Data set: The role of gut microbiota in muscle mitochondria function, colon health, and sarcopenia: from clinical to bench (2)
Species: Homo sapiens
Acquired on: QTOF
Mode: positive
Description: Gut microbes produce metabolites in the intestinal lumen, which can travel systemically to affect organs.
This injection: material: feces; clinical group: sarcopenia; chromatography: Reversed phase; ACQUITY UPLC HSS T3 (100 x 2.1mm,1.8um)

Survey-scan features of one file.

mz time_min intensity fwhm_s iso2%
232.003 3.59 3.1e2 8 -
207.138 3.59 2.8e2 5 -
196.097 3.60 1.2e3 2 -
225.111 3.60 1.1e3 29 -
154.087 3.60 5.5e2 2 -
269.137 3.61 8.4e2 25 -
332.217 3.61 6.9e2 4 -
453.343 3.61 5.7e2 3 -
94.041 3.61 4.9e2 186 -
53.020 3.61 3.0e2 6 -
431.264 3.62 1.0e3 3 -
365.134 3.62 6.8e2 4 -
354.200 3.62 5.8e2 3 -
475.325 3.62 4.0e2 2 -
212.129 3.62 3.5e2 3 -
321.131 3.63 3.1e2 3 -
225.148 3.63 7.0e2 36 -
87.044 3.64 8.1e2 34 -
241.105 3.64 8.0e2 12 -
360.225 3.64 5.4e2 2 -
169.122 3.64 4.3e2 28 -
111.081 3.64 3.1e2 3 -
600.369 3.65 5.8e2 3 -
81.033 3.65 4.5e2 39 -
141.091 3.65 4.4e2 40 -
285.130 3.65 4.1e2 16 -
193.085 3.65 4.0e2 7 -
622.351 3.65 3.6e2 3 -
133.102 3.65 3.6e2 26 -
85.029 3.65 3.0e2 6 -
257.138 3.65 3.0e2 13 -
369.165 3.66 1.2e3 14 -
205.017 3.66 1.1e3 3 -
385.160 3.66 6.5e2 5 -
97.065 3.66 4.8e2 36 -
246.044 3.66 4.1e2 2 -
130.159 3.66 3.6e2 8 -
109.065 3.67 6.3e2 40 -
127.075 3.67 6.1e2 37 -
211.034 3.67 5.2e2 2 -
265.038 3.67 4.9e2 2 -
337.163 3.67 4.2e2 4 -
107.049 3.67 3.7e2 38 -
155.070 3.68 1.2e3 3 -
165.054 3.68 1.0e3 3 -
197.080 3.68 8.4e2 2 -
207.100 3.68 8.3e2 42 -
321.094 3.68 7.4e2 2 -
283.153 3.68 6.0e2 39 -
361.111 3.68 6.0e2 2 -
253.105 3.68 5.8e2 11 -
154.087 3.68 5.6e2 2 -
398.148 3.68 4.8e2 2 -
255.121 3.68 4.5e2 10 -
433.236 3.68 4.1e2 3 -
351.153 3.68 3.6e2 8 -
121.101 3.68 3.5e2 12 -
388.232 3.68 3.4e2 2 -
332.149 3.68 3.4e2 4 -
314.138 3.68 3.2e2 2 -
312.123 3.68 2.9e2 2 -
165.130 3.68 2.5e2 3 -
211.133 3.69 8.1e2 22 -
67.054 3.69 4.0e2 35 -
111.044 3.69 4.0e2 23 -
487.254 3.70 3.7e2 2 -
125.060 3.70 3.4e2 5 -
193.122 3.71 4.6e2 23 -
321.170 3.71 2.4e2 3 -
293.100 3.72 3.9e2 5 -
100.076 3.73 1.2e3 4 -
288.120 3.73 8.6e2 3 -
395.226 3.74 4.2e2 2 -
163.112 3.74 3.7e2 11 -
200.091 3.75 3.5e2 3 -
232.003 3.75 2.5e2 5 -
221.116 3.76 1.0e3 35 -
353.169 3.76 7.3e2 4 -
155.069 3.76 3.3e2 3 -
194.115 3.76 3.0e2 2 -
298.128 3.77 9.4e2 3 -
104.993 3.77 6.4e2 48 -
309.131 3.77 3.9e2 34 -
149.096 3.77 3.2e2 9 -
131.950 3.77 2.9e2 5 -
252.124 3.77 5.2e2 3 -
431.265 3.78 1.0e3 4 -
259.939 3.78 3.0e2 3 -
226.109 3.79 4.3e2 2 -
137.060 3.79 3.6e2 13 -
109.101 3.80 6.3e2 17 -
374.254 3.80 5.2e2 7 -
288.180 3.80 4.7e2 2 -
338.968 3.80 4.6e2 13 -
211.095 3.80 3.2e2 12 -
183.138 3.81 6.3e2 31 -
265.142 3.81 5.8e2 56 -
199.095 3.81 3.2e2 11 -
136.922 3.81 3.0e2 7 -
274.163 3.81 2.9e2 11 -
